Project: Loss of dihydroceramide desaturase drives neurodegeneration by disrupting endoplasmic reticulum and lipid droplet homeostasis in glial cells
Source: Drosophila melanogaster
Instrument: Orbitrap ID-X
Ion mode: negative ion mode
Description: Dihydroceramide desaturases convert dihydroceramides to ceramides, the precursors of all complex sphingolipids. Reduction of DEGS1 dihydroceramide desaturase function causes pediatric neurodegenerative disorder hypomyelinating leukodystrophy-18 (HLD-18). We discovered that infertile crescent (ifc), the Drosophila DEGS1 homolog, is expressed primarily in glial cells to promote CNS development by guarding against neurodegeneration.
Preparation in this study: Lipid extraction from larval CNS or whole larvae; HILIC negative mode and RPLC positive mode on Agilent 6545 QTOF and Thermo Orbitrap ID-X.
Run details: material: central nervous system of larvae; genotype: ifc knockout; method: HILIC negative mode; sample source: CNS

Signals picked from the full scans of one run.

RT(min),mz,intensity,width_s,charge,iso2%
9.87,143.108,2.3e3,60,-,-
9.87,165.030,2.1e3,52,-,-
9.87,117.046,1.9e3,15,-,-
9.87,85.004,1.7e3,27,-,-
9.91,130.087,2.1e4,29,1,-
9.91,121.029,7.1e3,260,1,-
9.91,137.035,3.8e3,19,-,-
9.91,127.897,2.3e3,23,-,-
9.91,129.030,2.1e3,31,-,-
9.94,78.959,6.3e3,12,-,-
9.94,160.015,2.0e3,35,-,-
9.97,125.036,3.8e3,29,-,-
9.97,157.949,3.0e3,13,-,-
9.97,112.004,2.8e3,19,-,-
9.97,184.985,2.2e3,8,-,-
9.97,156.057,2.1e3,87,-,-
9.97,272.924,1.9e3,35,-,-
10.00,158.036,3.0e3,21,-,-
10.00,93.035,3.0e3,10,-,-
10.00,87.045,2.9e3,8,-,-
10.00,297.244,2.0e3,85,-,-
10.04,255.229,9.0e3,8,-,-
10.04,130.051,4.4e3,12,-,-
10.04,196.976,2.5e3,10,-,-
10.07,90.010,1.7e4,102,-,-
10.07,114.936,6.5e3,8,-,-
10.07,88.004,5.0e3,205,-,-
10.07,138.031,4.4e3,29,-,-
10.07,118.041,3.7e3,29,-,-
10.07,164.072,3.4e3,13,-,-
10.07,127.051,3.1e3,13,-,-
10.07,148.052,3.0e3,23,-,-
10.07,317.860,2.8e3,83,-,-
10.07,105.046,2.4e3,17,-,-
10.07,99.926,2.3e3,17,-,-
10.07,117.046,2.0e3,33,-,-
10.07,125.024,2.0e3,25,-,-
10.10,82.030,1.3e4,210,-,-
10.10,176.961,4.4e3,13,-,-
10.10,111.056,3.6e3,33,-,-
10.10,158.950,3.1e3,13,-,-
10.10,274.882,3.1e3,68,-,-
10.10,187.098,2.9e3,33,-,-
10.10,172.051,1.8e3,23,-,-
10.10,150.989,1.8e3,104,-,-
10.10,72.993,1.7e3,10,-,-
10.13,144.975,5.6e3,39,-,-
10.13,74.994,3.6e3,25,-,-
10.13,216.934,3.1e3,157,-,-
10.13,168.020,1.8e3,118,-,-
10.16,336.845,3.4e3,40,-,-
10.16,115.040,2.8e3,15,-,-
10.16,94.030,2.5e3,29,-,-
10.16,146.036,2.4e3,31,-,-
10.16,113.024,2.1e3,13,-,-
10.16,115.051,2.1e3,15,-,-
10.16,94.993,2.0e3,27,-,-
10.16,234.920,1.8e3,48,-,-
10.20,93.035,3.0e3,15,-,-
10.20,116.934,2.7e3,8,-,-
10.20,122.024,2.1e3,12,-,-
10.20,143.071,1.9e3,19,-,-
10.20,87.003,1.9e3,33,-,-
10.20,133.052,1.8e3,68,-,-
10.23,74.025,2.3e4,35,-,-
10.23,157.052,1.1e4,27,-,-
10.23,327.840,8.4e3,29,-,-
10.23,130.041,5.0e3,174,-,-
10.23,133.041,4.5e3,29,-,-
10.23,157.123,4.1e3,23,-,-
10.23,120.057,3.0e3,31,-,-
10.23,196.867,1.9e3,27,-,-
10.23,135.020,1.8e3,37,-,-
10.26,255.229,1.0e4,19,1,-
10.26,124.040,3.9e3,21,-,-
10.26,137.035,3.8e3,15,-,-
10.26,394.873,3.4e3,77,-,-
10.26,81.046,2.1e3,42,-,-
10.26,162.067,2.1e3,15,-,-
10.26,108.045,2.0e3,15,-,-
10.26,153.030,1.9e3,35,-,-
10.26,110.036,1.9e3,31,-,-
10.29,111.020,5.1e3,37,-,-
10.29,176.961,4.1e3,8,-,-
10.29,107.934,4.0e3,21,-,-
10.29,136.040,3.5e3,50,-,-
10.29,127.051,2.9e3,25,-,-
10.29,154.942,2.7e3,91,-,-
10.29,171.031,2.2e3,270,-,-
10.29,350.913,2.1e3,17,-,-
10.29,107.050,1.8e3,13,-,-
10.32,526.886,8.2e3,124,-,-
10.32,162.982,3.2e3,60,-,-
10.32,138.935,2.7e3,31,-,-
10.32,212.835,2.1e3,66,-,-
10.32,101.061,1.9e3,35,-,-
10.36,132.020,6.4e3,85,-,-
10.36,173.494,4.5e3,37,-,-
10.36,144.057,3.6e3,29,-,-
10.36,148.052,3.2e3,17,-,-
